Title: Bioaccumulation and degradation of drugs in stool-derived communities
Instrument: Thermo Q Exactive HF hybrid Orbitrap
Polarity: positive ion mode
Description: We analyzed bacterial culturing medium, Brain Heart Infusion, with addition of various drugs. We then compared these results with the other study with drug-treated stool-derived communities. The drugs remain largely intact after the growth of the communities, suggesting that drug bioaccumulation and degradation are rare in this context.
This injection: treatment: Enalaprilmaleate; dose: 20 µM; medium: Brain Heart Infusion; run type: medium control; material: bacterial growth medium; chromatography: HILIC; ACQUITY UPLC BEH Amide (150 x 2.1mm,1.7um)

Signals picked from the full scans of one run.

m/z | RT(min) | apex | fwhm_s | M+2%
517.0370 | 2.54 | 3.3e5 | 2 | -
449.0499 | 2.54 | 3.2e5 | 2 | -
146.1176 | 2.54 | 4.0e6 | 4 | -
148.0345 | 2.54 | 2.8e6 | 3 | -
377.9761 | 2.54 | 2.7e6 | 2 | -
296.0094 | 2.54 | 2.5e6 | 2 | -
301.0747 | 2.54 | 2.4e6 | 2 | -
433.2424 | 2.54 | 2.0e6 | 5 | -
497.2044 | 2.54 | 1.6e6 | 3 | -
445.9636 | 2.54 | 1.5e6 | 2 | -
369.0623 | 2.54 | 1.3e6 | 2 | -
216.0220 | 2.54 | 1.2e6 | 2 | -
513.9514 | 2.54 | 1.1e6 | 2 | -
277.1137 | 2.54 | 1.0e6 | 3 | -
491.2501 | 2.54 | 7.9e5 | 4 | -
399.2352 | 2.54 | 7.6e5 | 3 | -
363.9968 | 2.54 | 7.1e5 | 2 | -
313.0747 | 2.54 | 7.1e5 | 2 | -
555.2451 | 2.54 | 7.0e5 | 6 | -
345.1011 | 2.54 | 6.7e5 | 3 | -
381.0620 | 2.54 | 6.6e5 | 2 | -
284.0095 | 2.54 | 6.3e5 | 2 | -
263.0980 | 2.54 | 6.2e5 | 3 | -
394.1587 | 2.54 | 6.2e5 | 3 | -
581.9381 | 2.54 | 6.1e5 | 2 | -
275.0615 | 2.54 | 5.9e5 | 3 | -
519.1861 | 2.54 | 5.3e5 | 3 | -
528.3030 | 2.54 | 5.1e5 | 3 | -
340.1847 | 2.54 | 5.0e5 | 4 | -
541.1679 | 2.54 | 3.3e5 | 2 | -
343.0493 | 2.54 | 3.2e5 | 3 | -
228.0219 | 2.55 | 2.5e6 | 2 | -
499.1776 | 2.55 | 1.8e6 | 3 | -
279.1340 | 2.55 | 1.4e6 | 4 | -
180.0743 | 2.55 | 1.3e6 | 3 | -
521.1596 | 2.55 | 9.7e5 | 3 | -
376.1870 | 2.55 | 8.4e5 | 4 | -
330.1402 | 2.55 | 7.0e5 | 3 | -
215.0405 | 2.55 | 5.6e5 | 2 | -
398.1277 | 2.55 | 5.3e5 | 3 | -
424.2169 | 2.55 | 5.2e5 | 4 | -
648.2629 | 2.55 | 5.1e5 | 2 | -
384.1130 | 2.55 | 3.9e5 | 4 | -
513.2322 | 2.55 | 3.6e5 | 3 | -
192.0244 | 2.55 | 3.2e5 | 3 | -
311.0592 | 2.56 | 1.6e6 | 2 | -
255.1317 | 2.56 | 1.4e6 | 6 | -
274.1762 | 2.56 | 1.0e6 | 4 | -
249.0847 | 2.56 | 8.1e5 | 4 | -
380.1428 | 2.56 | 7.8e5 | 3 | -
296.1583 | 2.56 | 6.7e5 | 5 | -
379.0466 | 2.56 | 6.7e5 | 2 | -
402.2348 | 2.56 | 6.5e5 | 5 | -
143.1180 | 2.56 | 5.4e5 | 4 | -
271.0402 | 2.56 | 4.9e5 | 3 | -
461.0138 | 2.56 | 4.5e5 | 2 | -
299.0591 | 2.56 | 4.4e5 | 2 | -
150.9978 | 2.56 | 3.2e5 | 2 | -
163.1098 | 2.56 | 3.2e5 | 2 | -
475.2224 | 2.56 | 3.1e6 | 4 | -
184.0945 | 2.56 | 2.9e6 | 2 | -
325.0385 | 2.56 | 2.6e6 | 2 | -
247.0802 | 2.56 | 2.4e6 | 4 | -
227.1027 | 2.56 | 2.2e6 | 3 | -
221.0955 | 2.56 | 2.1e6 | 3 | -
530.2338 | 2.56 | 2.0e6 | 3 | -
358.1610 | 2.56 | 1.7e6 | 3 | -
272.1605 | 2.56 | 1.1e6 | 3 | -
316.1869 | 2.56 | 1.1e6 | 7 | -
445.1933 | 2.56 | 9.6e5 | 4 | -
393.0257 | 2.56 | 8.4e5 | 2 | -
318.2024 | 2.56 | 8.3e5 | 3 | -
523.2012 | 2.56 | 7.9e5 | 2 | -
243.0774 | 2.56 | 6.5e5 | 3 | -
552.2157 | 2.56 | 6.0e5 | 2 | -
382.1953 | 2.56 | 5.9e5 | 3 | -
434.2455 | 2.56 | 5.5e5 | 4 | -
467.1754 | 2.56 | 5.0e5 | 4 | -
358.1973 | 2.56 | 4.9e5 | 4 | -
374.2283 | 2.56 | 4.9e5 | 3 | -
328.1505 | 2.56 | 4.8e5 | 2 | -
318.1484 | 2.56 | 4.7e5 | 3 | -
197.0534 | 2.56 | 4.5e5 | 2 | -
348.1594 | 2.56 | 4.3e5 | 4 | -
244.0930 | 2.56 | 4.1e5 | 3 | -
443.2502 | 2.56 | 3.5e5 | 2 | -
187.1133 | 2.56 | 3.4e5 | 2 | -
393.2112 | 2.56 | 3.3e5 | 4 | -
522.3079 | 2.56 | 3.3e5 | 2 | -
69.0340 | 2.57 | 3.3e6 | 3 | -
354.0773 | 2.57 | 2.8e6 | 2 | -
205.0684 | 2.57 | 2.4e6 | 2 | -
101.0600 | 2.57 | 2.3e6 | 3 | -
303.0565 | 2.57 | 2.2e6 | 2 | -
199.1078 | 2.57 | 1.8e6 | 3 | -
501.2195 | 2.57 | 1.3e6 | 3 | -
360.2131 | 2.57 | 1.3e6 | 3 | -
225.0347 | 2.57 | 1.1e6 | 3 | -
514.2876 | 2.57 | 1.1e6 | 3 | -
571.2725 | 2.57 | 1.0e6 | 2 | -
